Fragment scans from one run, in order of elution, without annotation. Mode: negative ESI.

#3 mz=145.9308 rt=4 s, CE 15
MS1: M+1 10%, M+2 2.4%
very strong (over 70%) at m/z 50.0554.

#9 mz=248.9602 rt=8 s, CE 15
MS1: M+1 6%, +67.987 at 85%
very strong (over 70%) at m/z 152.9204	154.0566	187.8861.
strong (30 to 70%) at m/z 136.9199	152.9137.

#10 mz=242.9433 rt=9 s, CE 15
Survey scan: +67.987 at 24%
very strong (over 70%) at m/z 226.8489.

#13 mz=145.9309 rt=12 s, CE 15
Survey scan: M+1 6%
very strong (over 70%) at m/z 74.9790.

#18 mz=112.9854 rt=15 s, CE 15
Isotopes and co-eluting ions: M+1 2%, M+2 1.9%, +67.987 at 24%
very strong (over 70%) at m/z 72.1205	103.2579	104.2020.
strong (30 to 70%) at m/z 84.9794	94.7560.

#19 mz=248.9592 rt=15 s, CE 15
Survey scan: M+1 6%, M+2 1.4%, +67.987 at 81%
very strong (over 70%) at m/z 76.9719.

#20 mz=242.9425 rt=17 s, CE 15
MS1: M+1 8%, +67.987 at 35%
very strong (over 70%) at m/z 146.9641.
strong (30 to 70%) at m/z 130.9672.

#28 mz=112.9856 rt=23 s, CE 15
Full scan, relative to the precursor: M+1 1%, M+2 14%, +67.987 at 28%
very strong (over 70%) at m/z 50.2313.
strong (30 to 70%) at m/z 57.0779	71.0357	71.5895	92.1251	92.8445	97.5033	104.4453.

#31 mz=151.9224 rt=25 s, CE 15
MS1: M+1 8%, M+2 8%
very strong (over 70%) at m/z 108.3315.

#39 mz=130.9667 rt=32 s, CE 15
very strong (over 70%) at m/z 54.2290.

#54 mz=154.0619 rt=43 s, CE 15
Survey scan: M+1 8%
very strong (over 70%) at m/z 96.9605.
strong (30 to 70%) at m/z 96.9655	98.9549	137.0346	154.0586.
medium (10 to 30%) at m/z 87.0145	93.0452.

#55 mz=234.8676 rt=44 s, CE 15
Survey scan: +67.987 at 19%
very strong (over 70%) at m/z 124.9918.
strong (30 to 70%) at m/z 57.0346	86.0222	94.0958	96.9590	109.0284	154.0643	176.0354	177.0986.

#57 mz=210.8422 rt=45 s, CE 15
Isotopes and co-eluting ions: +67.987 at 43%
very strong (over 70%) at m/z 72.0102	155.0456.
strong (30 to 70%) at m/z 78.9578	79.9582	110.0231	124.0052	154.9093	176.9842.

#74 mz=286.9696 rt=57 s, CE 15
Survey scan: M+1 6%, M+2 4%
very strong (over 70%) at m/z 167.0211.
strong (30 to 70%) at m/z 124.0157.
weak (up to 10%) at m/z 96.0210	96.9598	96.9627	97.0039	125.0194	168.0189	168.0247	253.0818.

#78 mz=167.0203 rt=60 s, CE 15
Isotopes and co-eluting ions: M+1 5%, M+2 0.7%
very strong (over 70%) at m/z 167.0181.
strong (30 to 70%) at m/z 96.0224	124.0128.
medium (10 to 30%) at m/z 86.7177.

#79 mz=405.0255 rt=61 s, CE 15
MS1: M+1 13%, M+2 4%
very strong (over 70%) at m/z 111.0080	191.0188.
medium (10 to 30%) at m/z 85.0285.
weak (up to 10%) at m/z 67.0176	87.0087	112.0113	112.0148	129.0165	173.0071	192.0226.

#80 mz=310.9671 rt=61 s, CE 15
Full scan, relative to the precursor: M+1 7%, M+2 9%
very strong (over 70%) at m/z 111.0078.
strong (30 to 70%) at m/z 191.0181.
medium (10 to 30%) at m/z 85.0291	87.0085.
weak (up to 10%) at m/z 67.0197	96.9604	112.0125	129.0183	167.8815	173.0081.

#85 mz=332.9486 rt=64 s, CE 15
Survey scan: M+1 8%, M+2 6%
very strong (over 70%) at m/z 111.0086.
strong (30 to 70%) at m/z 87.0084	108.9914	161.8918	167.0208	191.0193	203.0249	212.9989	216.9096	228.9386.

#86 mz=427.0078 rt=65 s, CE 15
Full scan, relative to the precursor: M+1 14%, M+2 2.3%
very strong (over 70%) at m/z 111.0079.
strong (30 to 70%) at m/z 87.0086	191.0189.
medium (10 to 30%) at m/z 85.0291	218.9883.
weak (up to 10%) at m/z 152.8314	192.9712	216.9107	323.0024	370.9076.

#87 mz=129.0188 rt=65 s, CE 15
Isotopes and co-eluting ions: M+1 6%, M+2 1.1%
very strong (over 70%) at m/z 128.0342.

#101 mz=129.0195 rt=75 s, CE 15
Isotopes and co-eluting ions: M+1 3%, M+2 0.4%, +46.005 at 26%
very strong (over 70%) at m/z 128.0343.

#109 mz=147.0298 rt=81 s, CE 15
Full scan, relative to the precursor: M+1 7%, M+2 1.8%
very strong (over 70%) at m/z 71.4635.

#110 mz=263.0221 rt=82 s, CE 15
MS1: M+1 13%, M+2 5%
very strong (over 70%) at m/z 121.0296	150.0310.
strong (30 to 70%) at m/z 151.0353.
medium (10 to 30%) at m/z 101.0220	122.0353	151.0005	165.0571	166.0566	180.0666	192.9815.

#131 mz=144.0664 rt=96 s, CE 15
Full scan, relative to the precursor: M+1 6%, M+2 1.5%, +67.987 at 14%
very strong (over 70%) at m/z 50.9326.

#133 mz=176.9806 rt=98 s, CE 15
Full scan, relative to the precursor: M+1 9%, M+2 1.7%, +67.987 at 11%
very strong (over 70%) at m/z 138.0300.
strong (30 to 70%) at m/z 162.0401	163.0270.
medium (10 to 30%) at m/z 66.0092	66.0586	83.0237	89.0011	123.0089	135.0328	137.0512.

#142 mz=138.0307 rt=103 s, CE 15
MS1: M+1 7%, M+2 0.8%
very strong (over 70%) at m/z 130.9512.
strong (30 to 70%) at m/z 61.9547	82.9083	90.9146	119.0240	136.0668	138.0282.

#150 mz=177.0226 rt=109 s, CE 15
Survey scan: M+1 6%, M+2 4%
very strong (over 70%) at m/z 118.0304.

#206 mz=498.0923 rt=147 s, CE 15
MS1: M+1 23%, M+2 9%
very strong (over 70%) at m/z 212.0028.
medium (10 to 30%) at m/z 134.0385	213.9988.
weak (up to 10%) at m/z 79.9560	80.9644	124.0420	132.0436	151.0731	213.0040	309.9943.

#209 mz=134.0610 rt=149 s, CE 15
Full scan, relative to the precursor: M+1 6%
very strong (over 70%) at m/z 78.9984	91.0535	132.0230.
strong (30 to 70%) at m/z 64.9723	134.0592.

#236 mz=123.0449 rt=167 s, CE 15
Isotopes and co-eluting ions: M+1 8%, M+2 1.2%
very strong (over 70%) at m/z 123.0477.
medium (10 to 30%) at m/z 123.0429	123.2185.

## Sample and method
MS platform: Waters SYNAPT G2-S
